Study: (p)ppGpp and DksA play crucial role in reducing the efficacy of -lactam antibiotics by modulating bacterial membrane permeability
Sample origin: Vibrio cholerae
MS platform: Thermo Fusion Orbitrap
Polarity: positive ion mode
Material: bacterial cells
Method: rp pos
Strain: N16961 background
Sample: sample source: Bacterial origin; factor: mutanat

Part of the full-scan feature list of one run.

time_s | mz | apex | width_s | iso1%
684 | 374.7147 | 8.4e3 | 18 | -
684 | 172.7530 | 7.6e3 | 14 | -
685 | 373.2185 | 3.3e4 | 27 | 56
685 | 378.3348 | 3.1e4 | 7 | -
685 | 410.4721 | 2.5e4 | 11 | -
685 | 690.2948 | 2.1e4 | 20 | 41
685 | 356.3160 | 2.1e4 | 9 | -
685 | 366.7272 | 1.6e4 | 25 | -
685 | 690.3102 | 1.3e4 | 21 | -
685 | 763.5937 | 1.3e4 | 23 | -
685 | 403.7378 | 1.2e4 | 27 | -
687 | 357.7405 | 2.1e4 | 21 | 46
687 | 480.5504 | 2.1e4 | 27 | -
687 | 728.4650 | 1.5e4 | 30 | 42
687 | 748.5753 | 9.8e3 | 34 | -
687 | 372.2188 | 7.6e3 | 12 | -
687 | 448.1167 | 5.7e3 | 12 | -
689 | 684.4591 | 2.7e4 | 18 | 36
689 | 368.4252 | 2.4e4 | 18 | -
689 | 275.2370 | 2.0e4 | 30 | -
689 | 774.4580 | 1.9e4 | 48 | 55
689 | 695.4622 | 1.5e4 | 28 | 94
689 | 367.3209 | 1.2e4 | 7 | -
689 | 758.4797 | 1.2e4 | 23 | -
689 | 385.1785 | 7.7e3 | 18 | -
691 | 582.5088 | 2.4e4 | 41 | -
691 | 587.4654 | 1.8e4 | 41 | -
691 | 472.8351 | 1.8e4 | 23 | 56
691 | 537.8778 | 1.5e4 | 7 | 64
691 | 732.5556 | 1.3e4 | 32 | 67
691 | 228.1958 | 7.0e3 | 21 | -
692 | 350.7150 | 3.1e4 | 14 | 32
692 | 281.0484 | 8.9e3 | 52 | -
692 | 676.4568 | 7.8e3 | 14 | -
694 | 511.3033 | 2.6e4 | 9 | -
694 | 493.2924 | 1.8e4 | 7 | -
694 | 737.5141 | 1.5e4 | 27 | -
694 | 640.6243 | 1.4e4 | 18 | -
694 | 740.5364 | 1.0e4 | 14 | -
694 | 277.1799 | 6.8e3 | 34 | -
696 | 702.5071 | 3.2e4 | 23 | -
696 | 705.5260 | 2.9e4 | 52 | -
696 | 715.0009 | 2.6e4 | 20 | 62
696 | 724.9762 | 2.3e4 | 28 | 75
696 | 565.5669 | 1.5e4 | 23 | -
696 | 447.3468 | 1.3e4 | 20 | -
696 | 259.0664 | 1.0e4 | 94 | -
696 | 583.5126 | 8.2e3 | 37 | -
696 | 588.4685 | 7.8e3 | 16 | -
696 | 882.5698 | 7.6e3 | 13 | -
698 | 774.5273 | 2.5e4 | 28 | 37
698 | 704.4866 | 2.5e4 | 12 | -
698 | 615.4959 | 1.9e4 | 27 | -
698 | 730.4752 | 1.8e4 | 20 | 67
698 | 730.4990 | 1.3e4 | 20 | -
698 | 522.4601 | 1.1e4 | 29 | -
698 | 603.5345 | 8.7e3 | 21 | -
698 | 175.9852 | 8.3e3 | 82 | -
698 | 797.5308 | 7.9e3 | 23 | -
698 | 519.1389 | 6.9e3 | 13 | -
700 | 741.5245 | 2.2e4 | 21 | -
700 | 517.4087 | 8.8e3 | 41 | -
700 | 723.9700 | 7.0e3 | 16 | -
700 | 716.7033 | 6.6e3 | 11 | -
701 | 415.2369 | 2.0e4 | 7 | -
701 | 750.9932 | 1.8e4 | 21 | -
701 | 749.5336 | 1.7e4 | 27 | 53
701 | 551.5039 | 1.7e4 | 27 | 50
701 | 399.3470 | 1.5e4 | 18 | -
701 | 382.3317 | 1.4e4 | 11 | -
701 | 772.5186 | 1.1e4 | 30 | -
701 | 370.7583 | 1.1e4 | 23 | -
701 | 130.9643 | 1.0e4 | 27 | -
701 | 716.2842 | 1.0e4 | 11 | -
701 | 736.8430 | 8.8e3 | 12 | -
701 | 552.4969 | 6.5e3 | 14 | -
703 | 485.8430 | 3.1e4 | 20 | -
703 | 727.5071 | 3.0e4 | 18 | 86
703 | 663.4545 | 2.6e4 | 21 | 49
703 | 287.2370 | 2.4e4 | 11 | -
703 | 354.3368 | 2.3e4 | 7 | -
703 | 429.2402 | 2.1e4 | 11 | -
703 | 552.3532 | 1.9e4 | 7 | -
703 | 475.2367 | 1.8e4 | 9 | -
703 | 742.4705 | 1.5e4 | 36 | -
703 | 245.0508 | 1.4e4 | 140 | -
703 | 464.3735 | 1.4e4 | 7 | -
703 | 743.9828 | 1.2e4 | 16 | -
703 | 729.9972 | 9.3e3 | 16 | -
703 | 685.4355 | 8.8e3 | 20 | -
703 | 421.3290 | 7.7e3 | 14 | -
703 | 319.0332 | 7.2e3 | 11 | -
703 | 136.9542 | 7.2e3 | 71 | -
703 | 616.4998 | 7.0e3 | 23 | -
705 | 521.4565 | 3.0e4 | 29 | -
705 | 677.4810 | 1.4e4 | 7 | -
705 | 645.4492 | 1.4e4 | 23 | -
705 | 715.4527 | 1.3e4 | 30 | -
705 | 388.3423 | 1.1e4 | 14 | -
705 | 766.5602 | 1.1e4 | 14 | -
